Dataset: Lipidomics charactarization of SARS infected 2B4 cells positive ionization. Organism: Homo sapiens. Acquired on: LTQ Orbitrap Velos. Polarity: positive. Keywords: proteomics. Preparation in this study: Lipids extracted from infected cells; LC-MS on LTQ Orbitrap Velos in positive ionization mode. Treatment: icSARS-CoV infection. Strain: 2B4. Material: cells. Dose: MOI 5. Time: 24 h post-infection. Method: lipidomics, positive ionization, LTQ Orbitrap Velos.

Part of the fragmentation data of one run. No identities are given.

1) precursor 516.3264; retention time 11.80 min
strong (>30%): 499.2780
medium (5-30%): 373.1362 443.2653 460.2146 470.3320 481.2585 498.3223 507.5478
weak (<5%): 119.0147 499.9872

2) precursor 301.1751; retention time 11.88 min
strong (>30%): 283.1278
medium (5-30%): 241.0966 245.0709 255.0793 259.1045 265.1221 273.1893 282.1633
weak (<5%): 231.1096 257.1422

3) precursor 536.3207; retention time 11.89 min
strong (>30%): 115.0745 299.0594 520.9145
medium (5-30%): 149.0435 167.0540 184.0716 281.0490 344.9749 359.0256 415.0329

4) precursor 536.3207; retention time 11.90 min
strong (>30%): 501.2325
medium (5-30%): 280.9973 503.0756 518.4506 519.1765

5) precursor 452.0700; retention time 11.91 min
strong (>30%): 392.0269
medium (5-30%): 391.0521 393.1154 395.1158 410.0450 411.0175 433.2296 434.2407 435.2202
weak (<5%): 417.1949

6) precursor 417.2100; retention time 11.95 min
strong (>30%): 119.0468 120.0331
medium (5-30%): 121.0170 126.9972 132.9953 279.0746 296.0891 297.0882 347.1894 399.2242

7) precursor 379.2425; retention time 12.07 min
strong (>30%): 279.1407
medium (5-30%): 259.1284 349.2113 361.2245

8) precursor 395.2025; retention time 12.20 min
strong (>30%): 225.0624
medium (5-30%): 155.0476 321.1912 377.1960
weak (<5%): 261.0677

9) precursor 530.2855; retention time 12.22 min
strong (>30%): 135.0267 419.2025
medium (5-30%): 513.3121

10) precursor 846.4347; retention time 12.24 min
strong (>30%): 661.6234 828.5585 829.4963
medium (5-30%): 531.3426 639.7053 660.5666 731.5837 793.3962 811.4445 827.6842

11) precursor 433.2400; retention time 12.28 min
strong (>30%): 119.0324 415.2313 416.2076
medium (5-30%): 253.0815 283.1163 299.1132 320.8950 322.9686 377.1400 398.2138

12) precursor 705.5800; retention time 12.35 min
strong (>30%): 183.9882
medium (5-30%): 291.1636 687.4886 688.4709

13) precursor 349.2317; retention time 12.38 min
strong (>30%): 249.1514 279.1481
medium (5-30%): 319.2091 321.2227 331.2107 349.2320

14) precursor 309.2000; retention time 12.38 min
strong (>30%): 115.0380 221.1155 253.1414
medium (5-30%): 165.0533 193.1205 277.1774 309.2039
weak (<5%): 133.1003 175.1105 203.1052

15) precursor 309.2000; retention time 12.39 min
strong (>30%): 221.0791 253.1218 277.1071
medium (5-30%): 114.9934 263.1793 291.1937

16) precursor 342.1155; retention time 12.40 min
strong (>30%): 98.0308 133.0258 151.0194 248.0221 266.0551 323.1621 324.1509
medium (5-30%): 178.0173 193.0437 235.0601

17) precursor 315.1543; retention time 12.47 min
strong (>30%): 259.0631 297.1554
medium (5-30%): 255.1268 269.1379 273.1878 279.1566 287.1613 298.1593
weak (<5%): 215.1594 271.2103

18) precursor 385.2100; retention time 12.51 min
strong (>30%): 249.1441 285.1206 349.2320
medium (5-30%): 179.0664 221.1494 261.1440 279.1544 331.2215 385.2082
weak (<5%): 321.2379

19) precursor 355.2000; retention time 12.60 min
strong (>30%): 221.1494 249.1440 319.2217
medium (5-30%): 215.0427 285.1212 355.1979
weak (<5%): 179.0663 285.0078 291.2271

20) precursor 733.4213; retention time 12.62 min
strong (>30%): 184.0718
medium (5-30%): 185.0755 221.1490 249.1437 319.2209

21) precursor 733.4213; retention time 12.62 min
strong (>30%): 184.0119 319.1881
medium (5-30%): 184.9841 221.1235 249.1066 715.2705 716.3323

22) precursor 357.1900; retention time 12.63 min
strong (>30%): 221.1493 249.1439 319.2216
medium (5-30%): 217.0395 287.1172 320.2251 321.2276
weak (<5%): 179.0664 291.2271

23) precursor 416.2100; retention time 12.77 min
strong (>30%): 119.0419 120.0347
medium (5-30%): 126.9893 133.0056 278.0752 295.0705 296.0913
weak (<5%): 398.1929

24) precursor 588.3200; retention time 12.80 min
strong (>30%): 135.0793 136.0826 286.1495 326.1803 571.2913
medium (5-30%): 133.0637 285.1462 287.1521 325.1770 327.1834

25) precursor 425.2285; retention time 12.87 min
strong (>30%): 119.0342
medium (5-30%): 133.0195 141.0378 161.0963 187.0732 215.0542 233.0841 275.1291 291.1260 408.3318

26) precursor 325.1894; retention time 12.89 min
strong (>30%): 135.0022 269.1038
medium (5-30%): 173.0494 307.1666

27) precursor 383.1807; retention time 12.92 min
strong (>30%): 119.0311 347.1558 365.1758
medium (5-30%): 132.9760 173.0257 203.0533 215.0087 233.0502 313.0514 327.1272

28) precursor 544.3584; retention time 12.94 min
strong (>30%): 496.3317 514.3495 526.2969 527.3125
medium (5-30%): 285.1879 403.2477 471.3618 501.3723 509.2502 535.6030

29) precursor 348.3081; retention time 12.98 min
strong (>30%): 348.3044
medium (5-30%): 256.2479 300.2848 330.2206 331.2294
weak (<5%): 122.0298 166.0654 210.1626 292.1263 306.1587

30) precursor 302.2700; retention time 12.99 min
strong (>30%): 102.0476 120.0326
medium (5-30%): 116.0344 242.2284 266.2341 284.2343 302.2660
weak (<5%): 73.0484 246.2023

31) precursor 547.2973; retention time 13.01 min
strong (>30%): 233.1176 427.2269 512.3638 517.2567 529.2512 530.2249
medium (5-30%): 273.1619 411.1606 511.3475 538.3143

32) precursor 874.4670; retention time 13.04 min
strong (>30%): 689.7189 839.3978 856.4488 857.4583
medium (5-30%): 614.3546 737.4968 773.6209 783.6329 828.2988 838.4151

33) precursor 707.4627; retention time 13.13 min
strong (>30%): 184.0717
medium (5-30%): 133.0848 185.0755 277.2139

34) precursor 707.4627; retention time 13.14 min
strong (>30%): 647.4454 690.4418
medium (5-30%): 184.0023 689.5252

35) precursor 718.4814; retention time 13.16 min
strong (>30%): 184.0179 577.5331 701.4940 710.0155
medium (5-30%): 418.3176 610.0493 673.8179 674.4319 683.3475 700.4447

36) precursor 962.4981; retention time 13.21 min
strong (>30%): 493.2382 777.4065 945.3998
medium (5-30%): 209.1196

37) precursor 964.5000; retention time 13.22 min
strong (>30%): 494.2819 495.2814 778.4449 779.5028 946.4984 947.5258
medium (5-30%): 209.1135 493.3539 777.5552 929.5610

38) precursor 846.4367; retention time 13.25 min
strong (>30%): 135.0791 184.0717 236.0266 255.7684 395.3573 590.8369 614.1710 661.6047
medium (5-30%): 382.2609 637.3311

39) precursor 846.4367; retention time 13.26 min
strong (>30%): 661.6075
medium (5-30%): 660.6650 810.7001 811.5441 828.4909 829.5136
weak (<5%): 415.2177 659.6796

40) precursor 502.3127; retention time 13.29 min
strong (>30%): 361.2462 472.0956 485.2786
medium (5-30%): 415.2521 430.9564 446.1778 466.3490 467.2679 484.2985 494.3289

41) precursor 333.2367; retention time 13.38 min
strong (>30%): 233.1295 263.1475 315.2081 333.2328
medium (5-30%): 277.1246 287.1809 297.2017 303.1963 305.1960 314.2763

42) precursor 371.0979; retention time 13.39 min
strong (>30%): 271.1227 285.0076 333.2370 334.2401
medium (5-30%): 269.1272 270.1288 325.2137 339.2258 353.2086 355.0671

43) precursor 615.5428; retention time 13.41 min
strong (>30%): 615.5439
medium (5-30%): 330.2785
weak (<5%): 233.1510 256.2615 286.2718 304.2823 329.2820 356.2939 433.3415 479.2372

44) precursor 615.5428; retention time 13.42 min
strong (>30%): 312.2635 479.2497 585.2664 597.2500 598.3315 599.4264
medium (5-30%): 286.3033 304.2488 433.3323 480.2834

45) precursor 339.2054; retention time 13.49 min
strong (>30%): 283.1251
medium (5-30%): 239.0877 277.1305 295.1453 303.1897 321.1801
weak (<5%): 269.0779 279.1189

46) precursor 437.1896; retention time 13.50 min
strong (>30%): 402.3261 419.3469 420.3380 437.1953
medium (5-30%): 208.0900 367.1894 384.3216
weak (<5%): 377.2094 381.1551 401.2463

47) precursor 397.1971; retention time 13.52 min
strong (>30%): 119.0379
medium (5-30%): 133.0169 247.1114 263.0904 277.0835 379.1932
weak (<5%): 361.2869

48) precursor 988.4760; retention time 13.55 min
strong (>30%): 493.2424 519.2825 803.3642 928.6024 971.5795
medium (5-30%): 569.3041 737.2700 970.6224
weak (<5%): 235.0766 927.7179

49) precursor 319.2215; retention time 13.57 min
strong (>30%): 249.1265
medium (5-30%): 221.1116 263.1077 291.2069 301.1660 319.2198

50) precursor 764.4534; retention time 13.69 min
strong (>30%): 271.0065 729.3665
medium (5-30%): 156.9867 385.0750 623.5159 704.4874 747.5112
weak (<5%): 499.1846

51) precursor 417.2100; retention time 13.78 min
strong (>30%): 119.0400 120.0348
medium (5-30%): 121.0468 126.9603 279.0611 295.0828 296.0836 297.0831 371.2066 399.2105

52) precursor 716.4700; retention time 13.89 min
strong (>30%): 183.9998 302.2856 575.5226 681.2762 698.3737 699.4978
medium (5-30%): 476.6531 531.4227 625.4048 660.3053

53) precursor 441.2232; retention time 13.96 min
strong (>30%): 119.0168 321.0640
medium (5-30%): 132.9840 145.0004 243.0123 367.1815 381.2039 397.1686 423.2711 424.2692

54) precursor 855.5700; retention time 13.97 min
strong (>30%): 795.5530 837.6036 838.5475
medium (5-30%): 794.5796
weak (<5%): 839.2191

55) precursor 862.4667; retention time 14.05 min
strong (>30%): 827.4526
medium (5-30%): 677.5318 726.5060 775.5099 844.4595 845.5142

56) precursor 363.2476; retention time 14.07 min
strong (>30%): 303.2129
medium (5-30%): 263.1295 293.1362 331.2188 345.1927
weak (<5%): 233.1265

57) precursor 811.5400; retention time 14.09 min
strong (>30%): 751.5283 794.5491
medium (5-30%): 750.6440 793.6231 795.2479

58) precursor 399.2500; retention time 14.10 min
strong (>30%): 199.0713
medium (5-30%): 98.9834 101.0953 124.9988 143.0092 299.1593

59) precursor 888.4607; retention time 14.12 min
strong (>30%): 493.2657 703.3901 737.3628 777.4186
medium (5-30%): 419.2124 569.3069 871.3294

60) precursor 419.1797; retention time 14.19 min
strong (>30%): 135.0264 345.2164 349.2621 363.1692 383.2176 401.2420
medium (5-30%): 267.1441 317.2123 373.2403 402.2551
